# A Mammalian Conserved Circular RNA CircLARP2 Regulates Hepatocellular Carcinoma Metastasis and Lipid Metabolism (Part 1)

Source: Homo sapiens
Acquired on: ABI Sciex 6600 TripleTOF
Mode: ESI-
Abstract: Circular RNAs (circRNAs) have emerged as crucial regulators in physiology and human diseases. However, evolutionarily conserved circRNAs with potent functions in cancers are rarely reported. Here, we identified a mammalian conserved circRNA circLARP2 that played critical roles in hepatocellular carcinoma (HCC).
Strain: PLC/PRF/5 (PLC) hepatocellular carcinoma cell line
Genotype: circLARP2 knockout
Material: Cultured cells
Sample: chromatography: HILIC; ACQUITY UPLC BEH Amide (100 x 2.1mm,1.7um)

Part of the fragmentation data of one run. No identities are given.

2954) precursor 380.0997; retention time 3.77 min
Ion m/z:
380.0986; 101.0046; 207.0418; 87.9698; 140.9744; 148.8596
I:
100; 67; 67; 33; 33; 33

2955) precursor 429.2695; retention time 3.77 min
Ion m/z:
140.9711; 399.2584; 429.2714; 72.9425; 88.0423; 142.9752; 193.9753; 195.9707; 305.9790; 87.9685; 127.9388; 130.0854; 193.9831; 197.9723; 199.9603; 207.0418; 240.0950; 248.9694; 301.9785; 303.9693; 351.2619; 354.9717
I:
100; 100; 100; 67; 67; 67; 67; 67; 67; 33; 33; 33; 33; 33; 33; 33; 33; 33; 33; 33; 33; 33

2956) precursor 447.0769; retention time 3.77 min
Ion m/z:
142.9785; 145.0323; 195.9825; 356.9786; 195.9667; 213.1189; 303.9718; 311.9089; 355.2577; 358.9805; 387.0334; 411.9957; 429.2597; 447.0712
I:
100; 100; 100; 100; 50; 50; 50; 50; 50; 50; 50; 50; 50; 50

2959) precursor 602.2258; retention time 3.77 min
Ion m/z:
564.2537; 566.2414; 566.2581; 264.7769; 567.3420; 126.0181; 140.9744; 142.9735; 152.9904; 199.9642; 260.0765; 262.7915; 336.7026; 433.4856; 447.1544; 482.2301; 564.3071; 564.3305; 565.2555; 566.2113
I:
100; 55; 41; 28; 28; 14; 14; 14; 14; 14; 14; 14; 14; 14; 14; 14; 14; 14; 14; 14

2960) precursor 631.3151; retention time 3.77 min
Ion m/z:
631.3123; 601.2975; 564.2570; 613.2922; 629.3261; 337.3217; 359.1882; 564.2337; 587.3081; 602.2903
I:
100; 28; 10; 10; 10; 5; 5; 5; 5; 5

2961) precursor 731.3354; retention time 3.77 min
Ion m/z:
631.2875; 445.3112; 601.3251; 613.3270; 631.3264; 70.9474; 87.9685; 140.9744; 144.9663; 244.7285; 426.9891; 429.9733; 445.9697; 447.3208; 447.9808; 461.9954; 463.0016; 534.9679; 535.0134; 553.3292; 570.0193; 570.3079
I:
100; 67; 67; 67; 67; 33; 33; 33; 33; 33; 33; 33; 33; 33; 33; 33; 33; 33; 33; 33; 33; 33

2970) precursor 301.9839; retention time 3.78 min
Ion m/z:
150.0414; 87.9711; 89.9725; 70.9486; 176.0548; 266.0818; 72.9401; 74.0218; 92.9245; 94.9277; 100.0087; 108.0209; 108.9135; 115.0541; 116.0540; 123.9556; 125.9472; 140.9778; 144.0474; 150.0259; 266.0956
I:
100; 70; 42; 28; 28; 28; 14; 14; 14; 14; 14; 14; 14; 14; 14; 14; 14; 14; 14; 14; 14

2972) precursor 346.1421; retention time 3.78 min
Ion m/z:
141.0695; 167.0468; 129.9540; 74.0242; 78.9551; 109.0382; 128.0325; 134.0479; 167.0558; 179.0542; 185.0527; 185.9771; 199.0790; 210.0694; 217.0818; 227.0673; 238.0072; 248.0258; 296.0983; 302.1885; 310.0307; 314.1040
I:
100; 100; 67; 33; 33; 33; 33; 33; 33; 33; 33; 33; 33; 33; 33; 33; 33; 33; 33; 33; 33; 33

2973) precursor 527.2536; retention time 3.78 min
Ion m/z:
497.2395; 180.0597; 497.2176; 509.2490; 186.0556; 186.1266; 216.0603; 266.1116; 327.1312; 385.1449; 392.1170; 509.2236
I:
100; 67; 67; 67; 33; 33; 33; 33; 33; 33; 33; 33

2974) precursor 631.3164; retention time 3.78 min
Ion m/z:
631.3123; 601.3010; 613.3270; 601.2596; 613.2922; 327.1312; 389.1760; 389.2009; 458.2459; 497.2019; 497.2395; 527.2706; 599.4005; 602.3006; 613.2679; 629.3085
I:
100; 29; 10; 6; 6; 3; 3; 3; 3; 3; 3; 3; 3; 3; 3; 3

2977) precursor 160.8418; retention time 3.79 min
Ion m/z:
160.8417
I:
100

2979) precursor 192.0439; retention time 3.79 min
Ion m/z:
42.0324; 48.9938; 42.0369; 71.0125; 84.0476; 119.0321; 43.0146; 46.9944; 114.0569; 147.0239
I:
100; 100; 67; 67; 67; 67; 33; 33; 33; 33

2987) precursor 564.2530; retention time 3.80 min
Ion m/z:
140.9726; 193.9790; 195.9784; 534.3209; 546.2780; 126.0196; 142.9734; 189.0710; 236.1096; 244.1286; 246.9888; 248.9670; 260.0672; 266.1114; 266.1274; 289.1205; 301.9806; 319.1166; 475.2477; 498.2328; 528.2514; 534.2462
I:
100; 100; 100; 100; 100; 50; 50; 50; 50; 50; 50; 50; 50; 50; 50; 50; 50; 50; 50; 50; 50; 50

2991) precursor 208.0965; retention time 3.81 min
Ion m/z:
79.9571; 74.0301; 80.9629; 44.0129; 44.0166; 88.0449; 119.0459; 144.8681
I:
100; 5; 5; 3; 3; 3; 3; 3

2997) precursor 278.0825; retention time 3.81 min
Ion m/z:
114.0388; 125.0451; 143.1179; 144.8681; 198.1264; 119.0505; 146.8672; 41.9987; 73.0109; 101.0370; 120.0491; 128.0467; 130.0884; 131.0534; 154.0296; 180.0614; 181.0659; 241.9293
I:
100; 31; 31; 31; 31; 21; 21; 10; 10; 10; 10; 10; 10; 10; 10; 10; 10; 10

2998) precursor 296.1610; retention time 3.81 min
Ion m/z:
41.9978; 144.8748; 164.0653; 252.0985; 42.9990; 97.0393; 101.0426; 110.0558; 133.0135; 154.0313; 218.0143; 235.1412; 278.0775
I:
100; 50; 50; 50; 25; 25; 25; 25; 25; 25; 25; 25; 25

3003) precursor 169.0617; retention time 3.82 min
Ion m/z:
79.9622; 100.0368; 40.0219; 42.0015; 56.0467; 80.9616; 88.0410; 94.9797; 106.9850; 109.8923; 166.0096
I:
100; 40; 20; 20; 20; 20; 20; 20; 20; 20; 20

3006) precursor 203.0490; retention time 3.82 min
Ion m/z:
74.0266; 125.0766; 41.9987; 56.0509; 144.8716; 40.0201; 68.0484; 68.0530; 113.0672; 157.0579
I:
100; 6; 5; 5; 5; 3; 3; 3; 3; 3

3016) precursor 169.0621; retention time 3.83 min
Ion m/z:
79.9609; 41.9987; 68.0495; 78.9614; 80.9642; 92.9218; 102.0594; 106.9763; 106.9835; 109.0426; 124.0056; 166.0132
I:
100; 40; 20; 20; 20; 20; 20; 20; 20; 20; 20; 20

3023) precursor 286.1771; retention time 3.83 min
Ion m/z:
74.0266; 115.0842; 143.1197; 177.0312; 57.9733; 183.1518; 235.1349; 242.1853; 86.9933; 115.0344; 116.0630; 123.0249; 124.0385; 143.0424; 144.8699; 169.1016; 181.1341; 197.1290; 207.0499; 211.1379; 241.1128
I:
100; 100; 100; 100; 67; 67; 67; 67; 33; 33; 33; 33; 33; 33; 33; 33; 33; 33; 33; 33; 33

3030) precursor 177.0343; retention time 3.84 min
Ion m/z:
74.0253
I:
100

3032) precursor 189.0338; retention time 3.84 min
Ion m/z:
74.0241; 99.0567; 70.0295; 143.0456; 111.0575; 41.9987
I:
100; 15; 8; 5; 4; 3

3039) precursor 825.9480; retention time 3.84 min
Ion m/z:
807.9583; 807.4511; 808.4536; 763.9141; 714.9107; 763.4016; 764.4385; 825.9547; 94.9235; 115.0871; 116.0796; 184.0751; 252.1208; 332.6895; 341.2555; 602.4828; 676.3716; 714.9370; 715.3992; 754.9113; 798.4447; 798.9490
I:
100; 14; 11; 9; 6; 6; 6; 6; 3; 3; 3; 3; 3; 3; 3; 3; 3; 3; 3; 3; 3; 3

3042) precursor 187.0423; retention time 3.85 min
Ion m/z:
115.0208; 42.9999; 187.0400; 71.0125
I:
100; 13; 8; 4

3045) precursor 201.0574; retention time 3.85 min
Ion m/z:
115.0193; 129.0360; 201.0564; 42.9980; 59.0136; 79.9608; 96.9576; 124.9885; 74.0205; 123.0544; 41.9987; 71.0125; 85.0294; 94.9769; 95.0604; 108.0354; 114.0208; 124.9948; 128.0388; 157.0665; 172.0229
I:
100; 96; 24; 14; 7; 7; 7; 7; 5; 5; 2; 2; 2; 2; 2; 2; 2; 2; 2; 2; 2

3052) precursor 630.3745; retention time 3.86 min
Ion m/z:
586.3477; 332.6844; 258.7636; 110.8977; 89.0219; 108.9061; 256.7626; 330.6960; 330.7037; 334.6891; 437.2673; 512.3130; 542.3179; 127.0106; 130.0772; 143.0439; 172.1003; 260.7542; 279.9951; 330.6807; 334.7045; 340.2543
I:
100; 71; 67; 54; 40; 40; 27; 27; 27; 27; 27; 27; 27; 13; 13; 13; 13; 13; 13; 13; 13; 13

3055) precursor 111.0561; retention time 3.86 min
Ion m/z:
41.9969; 78.9601; 80.9629; 89.0247; 96.0288
I:
100; 100; 100; 33; 33

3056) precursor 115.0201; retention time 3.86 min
Ion m/z:
43.0009; 41.0030; 71.0137; 97.9287
I:
100; 9; 3; 3

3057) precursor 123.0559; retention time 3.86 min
Ion m/z:
79.9609; 79.9496
I:
100; 40

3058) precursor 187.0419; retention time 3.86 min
Ion m/z:
115.0209; 42.9990; 187.0402; 71.0137
I:
100; 16; 8; 2
